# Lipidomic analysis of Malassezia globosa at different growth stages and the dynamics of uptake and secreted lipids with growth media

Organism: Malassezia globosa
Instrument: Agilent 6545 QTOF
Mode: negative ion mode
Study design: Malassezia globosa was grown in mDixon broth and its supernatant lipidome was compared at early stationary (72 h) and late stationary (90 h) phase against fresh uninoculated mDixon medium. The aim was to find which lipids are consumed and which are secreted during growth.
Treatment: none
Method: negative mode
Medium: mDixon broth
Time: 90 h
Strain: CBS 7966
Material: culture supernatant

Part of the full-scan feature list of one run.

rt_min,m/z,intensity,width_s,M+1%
0.88,1058.908,1.0e3,7,-
0.88,935.595,9.2e2,4,-
0.88,462.994,2.0e3,3,-
0.88,933.580,1.1e3,3,59
0.88,197.119,9.6e2,3,-
0.89,756.895,1.3e3,4,55
0.89,290.995,1.4e3,3,-
0.89,491.303,1.4e3,3,-
0.90,490.299,2.4e3,4,-
0.90,915.574,2.1e3,2,44
0.90,925.616,1.5e3,3,46
0.90,381.233,1.0e3,3,-
0.90,242.177,2.3e3,2,-
0.90,435.277,2.2e3,3,-
0.90,868.560,1.7e3,2,-
0.90,876.562,1.6e3,2,66
0.90,898.588,1.5e3,2,65
0.90,183.139,1.4e3,2,-
0.90,772.486,1.2e3,2,57
0.90,546.189,1.2e3,2,-
0.90,456.278,1.0e3,2,-
0.90,242.141,9.1e2,3,-
0.91,497.294,2.6e3,2,-
0.91,131.014,2.3e3,3,-
0.91,309.174,2.0e3,2,-
0.91,747.489,1.9e3,2,67
0.91,479.284,1.8e3,3,-
0.91,880.576,1.5e3,2,-
0.91,353.200,1.4e3,2,-
0.91,872.590,1.2e3,2,-
0.91,813.555,1.0e3,2,82
0.91,287.187,1.0e3,3,-
0.91,297.154,1.0e3,3,-
0.91,343.214,1.0e3,8,-
0.91,719.457,2.5e3,2,47
0.91,884.590,2.2e3,3,53
0.91,450.291,2.2e3,3,-
0.91,859.577,2.0e3,2,57
0.91,521.294,1.9e3,2,-
0.91,829.548,1.8e3,2,42
0.91,534.309,1.5e3,4,55
0.91,337.206,1.5e3,3,-
0.91,421.228,1.5e3,3,-
0.91,397.226,1.2e3,3,-
0.91,475.269,1.1e3,3,-
0.91,325.203,1.1e3,4,-
0.91,514.282,1.0e3,4,46
0.91,966.916,9.3e2,7,86
0.91,853.524,9.2e2,2,-
0.92,495.297,1.6e3,3,42
0.92,900.587,1.3e3,2,42
0.92,311.186,1.2e3,2,-
0.92,127.113,1.1e3,2,-
0.92,301.203,1.0e3,3,-
0.93,521.275,2.1e3,2,-
0.93,939.597,1.9e3,2,70
0.93,157.016,1.5e3,3,-
0.93,172.830,1.1e3,4,-
0.93,804.476,1.1e3,2,-
0.93,818.489,1.4e3,3,81
0.93,838.586,1.4e3,2,61
0.93,462.325,1.0e3,2,-
0.93,606.289,9.5e2,2,52
0.93,299.188,9.5e2,4,-
0.93,632.312,9.4e2,1,-
0.93,392.230,9.2e2,3,-
0.94,355.231,1.7e3,2,-
0.94,109.041,1.5e3,3,-
0.94,969.606,1.3e3,3,62
0.94,971.623,1.2e3,2,-
0.94,119.026,1.4e3,2,-
0.94,338.200,1.1e3,4,-
0.94,999.617,1.1e3,2,77
0.95,170.833,1.2e3,6,-
0.95,590.294,1.1e3,1,-
0.95,953.610,9.5e2,2,-
0.95,116.026,1.4e3,8,-
0.95,211.135,1.3e3,3,-
0.96,426.267,2.3e3,3,33
0.96,434.293,1.6e3,2,39
0.96,460.308,1.1e3,6,-
0.96,353.234,1.0e3,3,-
0.96,403.250,1.3e3,3,-
0.96,879.612,1.3e3,2,-
0.96,359.282,9.2e2,2,-
0.97,941.620,2.5e3,2,66
0.97,940.629,1.4e3,2,-
0.97,528.945,1.3e3,3,-
0.97,106.041,9.6e2,4,-
0.97,345.229,9.2e2,6,-
0.97,534.308,2.6e3,2,-
0.97,1354.921,1.4e3,2,100
0.97,913.618,1.2e3,3,-
0.97,505.331,9.9e2,3,-
0.98,479.267,2.0e3,2,-
0.98,935.579,1.7e3,4,57
0.98,205.014,1.6e3,9,-
0.98,1390.899,1.5e3,4,83
0.98,560.332,1.1e3,3,-
0.98,515.325,9.1e2,8,-
0.98,605.326,9.1e2,2,-
0.99,241.145,2.3e3,4,24
0.99,921.609,2.0e3,5,76
0.99,495.316,1.6e3,2,-
0.99,433.261,1.4e3,3,-
0.99,606.326,1.2e3,3,-
0.99,911.599,1.0e3,3,83
0.99,533.315,1.0e3,3,-
0.99,452.319,1.0e3,2,-
0.99,463.306,1.7e3,4,-
1.00,590.316,1.3e3,7,-
1.00,592.309,9.5e2,5,-
1.00,512.279,9.3e2,2,-
1.01,133.009,2.2e3,4,-
1.01,520.310,2.1e3,4,37
1.01,985.638,1.5e3,1,-
1.01,327.218,1.4e3,10,-
1.01,802.495,1.3e3,2,67
1.01,947.603,1.3e3,2,74
1.01,591.311,1.0e3,2,-
1.01,506.349,1.0e3,2,-
1.01,788.479,9.8e2,1,-
1.01,326.197,2.5e3,2,27
1.01,590.296,2.0e3,2,-
1.01,132.013,1.9e3,4,-
1.01,880.577,1.3e3,2,67
1.01,574.200,1.0e3,1,-
1.01,490.319,9.6e2,4,-
1.03,141.129,2.4e3,4,-
1.03,533.310,1.8e3,5,-
1.03,481.283,1.1e3,2,-
1.04,742.495,2.1e3,4,-
1.04,715.468,1.6e3,5,-
1.04,475.306,1.5e3,5,-
1.04,1370.923,1.5e3,4,-
1.04,1369.309,1.1e3,3,-
1.04,496.307,1.1e3,4,-
1.04,1386.892,1.0e3,5,-
1.04,567.315,9.5e2,7,-
1.04,475.292,2.1e3,4,-
1.04,445.044,1.5e3,3,-
1.04,445.070,1.4e3,2,-
1.04,758.491,1.3e3,3,65
1.04,724.484,1.1e3,3,-
1.04,949.615,1.1e3,5,78
1.04,643.439,1.1e3,3,-
1.04,550.203,1.0e3,5,-
1.04,890.724,9.6e2,2,-
1.05,746.469,1.6e3,4,40
1.05,445.110,1.3e3,2,-
1.05,975.614,1.3e3,5,-
1.05,537.240,1.2e3,3,-
1.05,544.307,1.2e3,3,-
1.05,445.209,9.7e2,3,-
1.05,444.980,1.9e3,3,-
1.05,965.612,1.4e3,4,58
1.05,538.309,1.2e3,3,-
1.05,543.231,1.2e3,2,37
1.05,1355.927,1.1e3,4,45
1.06,589.323,2.0e3,3,-
1.06,786.521,1.4e3,4,-
1.06,645.439,1.4e3,4,-
1.06,743.497,1.0e3,4,-
1.06,539.321,9.2e2,3,-
1.06,604.293,9.2e2,3,-
1.06,516.295,1.8e3,6,48
1.06,870.542,1.5e3,4,47
1.06,560.328,1.3e3,4,-
1.06,802.515,1.2e3,6,-
1.07,1368.918,2.5e3,4,105
1.07,231.160,1.0e3,3,-
1.07,1384.886,2.3e3,5,87
1.07,130.996,1.1e3,12,-
1.07,520.329,9.8e2,3,-
1.07,608.323,9.6e2,5,-
1.07,473.308,9.2e2,6,-
1.09,535.325,2.0e3,4,-
1.09,1391.904,1.1e3,4,-
1.10,209.156,2.0e3,3,-
1.10,357.229,1.3e3,5,34
1.10,253.145,2.0e3,3,-
1.10,477.323,1.2e3,4,-
1.10,330.239,1.1e3,3,-
1.11,255.160,1.2e3,2,-
1.11,399.241,2.1e3,2,33
1.11,223.798,1.1e3,10,-
1.12,428.282,1.6e3,3,36
1.12,393.266,1.3e3,4,-
1.13,221.800,9.2e2,6,-
1.13,520.366,9.1e2,7,-
1.14,573.173,1.2e3,4,-
1.14,167.837,9.6e2,3,-
1.14,109.041,1.8e3,9,-
1.15,451.309,1.7e3,3,-
1.15,119.025,1.5e3,6,-
1.15,550.340,1.1e3,4,-
1.16,911.638,2.1e3,3,54
1.16,576.318,1.6e3,3,38
1.16,474.288,1.9e3,7,-
1.16,506.334,1.4e3,2,-
